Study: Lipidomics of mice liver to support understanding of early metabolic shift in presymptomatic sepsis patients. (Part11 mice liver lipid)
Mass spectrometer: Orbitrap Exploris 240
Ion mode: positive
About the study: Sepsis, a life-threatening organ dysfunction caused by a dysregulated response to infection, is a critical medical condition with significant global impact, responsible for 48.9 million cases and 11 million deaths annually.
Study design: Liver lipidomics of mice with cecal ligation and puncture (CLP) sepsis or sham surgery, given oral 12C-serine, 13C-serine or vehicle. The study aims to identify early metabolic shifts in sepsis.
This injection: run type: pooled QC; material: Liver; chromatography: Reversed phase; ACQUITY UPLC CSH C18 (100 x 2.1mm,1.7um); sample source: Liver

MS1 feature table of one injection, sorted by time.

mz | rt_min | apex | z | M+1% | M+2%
954.241 | 6.35 | 8.2e5 | 1 | 94 | 67
732.122 | 6.35 | 5.4e5 | - | - | -
919.150 | 6.35 | 4.8e5 | - | - | -
940.229 | 6.36 | 2.4e6 | 1 | 90 | 78
986.215 | 6.36 | 2.2e6 | 1 | 91 | 87
926.250 | 6.36 | 3.7e5 | - | - | -
1014.246 | 6.37 | 8.4e5 | 1 | 79 | -
944.227 | 6.37 | 6.3e5 | - | - | -
1017.245 | 6.37 | 4.6e5 | - | - | -
714.507 | 6.38 | 4.2e6 | 1 | 43 | 12
910.219 | 6.38 | 6.5e5 | - | - | -
861.128 | 6.38 | 4.0e5 | - | - | -
648.254 | 6.39 | 5.3e5 | 1 | 63 | 44
1043.277 | 6.39 | 4.1e5 | 1 | 92 | -
818.279 | 6.40 | 5.8e5 | - | - | -
1016.247 | 6.41 | 6.0e5 | - | - | -
654.247 | 6.42 | 2.5e6 | 1 | 66 | 45
520.139 | 6.42 | 7.2e5 | - | - | -
647.145 | 6.42 | 4.7e5 | - | - | -
668.262 | 6.43 | 3.8e5 | 1 | 64 | -
802.247 | 6.43 | 3.7e5 | 1 | 76 | -
788.232 | 6.45 | 1.1e6 | 1 | 68 | 54
522.151 | 6.45 | 7.8e5 | - | - | -
780.230 | 6.45 | 6.9e5 | - | - | -
743.173 | 6.45 | 5.2e5 | 1 | 73 | 60
896.257 | 6.45 | 5.1e5 | - | - | -
523.151 | 6.46 | 4.7e5 | - | - | -
892.257 | 6.47 | 1.8e6 | - | - | -
804.161 | 6.47 | 7.2e5 | - | - | -
804.263 | 6.47 | 5.1e5 | 1 | 67 | -
893.258 | 6.48 | 1.7e6 | - | - | -
894.257 | 6.48 | 1.5e6 | 1 | 48 | -
779.232 | 6.48 | 1.1e6 | - | - | -
446.120 | 6.48 | 6.0e5 | - | - | -
710.167 | 6.49 | 4.8e6 | - | - | -
670.240 | 6.49 | 1.1e6 | 1 | 62 | 58
774.251 | 6.49 | 3.8e5 | - | - | -
593.158 | 6.50 | 1.7e6 | 1 | 47 | -
657.194 | 6.50 | 9.9e5 | - | - | -
762.274 | 6.50 | 8.6e5 | - | - | -
786.504 | 6.50 | 6.8e5 | - | - | -
300.145 | 6.50 | 5.2e5 | - | - | -
429.089 | 6.50 | 4.5e5 | - | - | -
832.584 | 6.51 | 5.5e6 | 1 | 58 | 15
716.229 | 6.51 | 2.9e6 | 1 | 62 | 54
203.086 | 6.51 | 1.5e6 | - | - | -
791.122 | 6.51 | 9.7e5 | 1 | 52 | -
359.028 | 6.51 | 6.9e5 | - | - | -
227.450 | 6.51 | 4.3e5 | - | - | -
612.164 | 6.52 | 3.6e6 | 1 | 54 | 30
711.166 | 6.52 | 2.2e6 | 1 | 34 | -
684.203 | 6.52 | 1.6e6 | - | - | -
523.097 | 6.52 | 1.1e6 | 1 | 35 | -
727.234 | 6.52 | 8.7e5 | - | - | -
767.533 | 6.52 | 4.7e5 | - | - | -
567.069 | 6.52 | 4.6e5 | - | - | -
703.150 | 6.53 | 1.9e6 | 1 | 71 | -
748.218 | 6.53 | 4.5e5 | - | - | -
475.003 | 6.54 | 2.9e6 | 1 | 43 | 34
655.195 | 6.54 | 2.4e6 | 1 | 51 | -
769.140 | 6.54 | 2.1e6 | 1 | 65 | 49
749.257 | 6.54 | 8.0e5 | - | - | -
746.221 | 6.54 | 6.0e5 | - | - | -
418.995 | 6.54 | 5.3e5 | - | - | -
793.120 | 6.54 | 4.2e5 | - | - | -
753.164 | 6.54 | 4.0e5 | - | - | -
761.273 | 6.55 | 2.0e6 | - | - | -
933.127 | 6.57 | 4.7e5 | - | - | -
759.589 | 6.59 | 1.9e6 | 1 | 61 | 20
778.535 | 6.59 | 1.7e6 | 1 | 42 | -
969.261 | 6.59 | 1.2e6 | - | - | -
798.527 | 6.59 | 5.2e5 | - | - | -
814.538 | 6.59 | 5.0e5 | - | - | -
738.507 | 6.60 | 3.9e6 | 1 | 51 | -
970.258 | 6.60 | 1.4e6 | 1 | 62 | -
882.600 | 6.60 | 7.3e5 | - | - | -
954.244 | 6.60 | 6.9e5 | 1 | 85 | -
944.226 | 6.60 | 5.4e5 | 1 | 42 | -
957.243 | 6.60 | 3.6e5 | - | - | -
790.537 | 6.61 | 2.9e6 | 1 | 50 | 16
776.522 | 6.61 | 2.6e6 | 1 | 51 | -
940.228 | 6.61 | 2.3e6 | 1 | 93 | 77
780.552 | 6.61 | 1.2e6 | - | - | -
570.547 | 6.61 | 1.1e6 | 1 | 42 | -
742.561 | 6.61 | 7.2e5 | 1 | 53 | -
753.526 | 6.61 | 6.1e5 | - | - | -
917.197 | 6.61 | 5.6e5 | - | - | -
917.147 | 6.61 | 4.6e5 | - | - | -
788.522 | 6.62 | 5.3e5 | - | - | -
943.227 | 6.63 | 1.0e6 | - | - | -
768.553 | 6.64 | 1.1e6 | - | - | -
752.521 | 6.64 | 1.1e6 | - | - | -
214.918 | 6.64 | 3.9e5 | - | - | -
986.216 | 6.65 | 1.4e6 | 1 | 93 | 80
371.264 | 6.65 | 9.2e5 | 2 | 41 | -
834.573 | 6.65 | 8.6e5 | 1 | 58 | -
858.601 | 6.65 | 7.4e5 | - | - | -
892.300 | 6.65 | 6.7e5 | 1 | 76 | 75
909.312 | 6.65 | 3.9e5 | - | - | -
820.585 | 6.65 | 3.6e5 | 1 | 72 | -
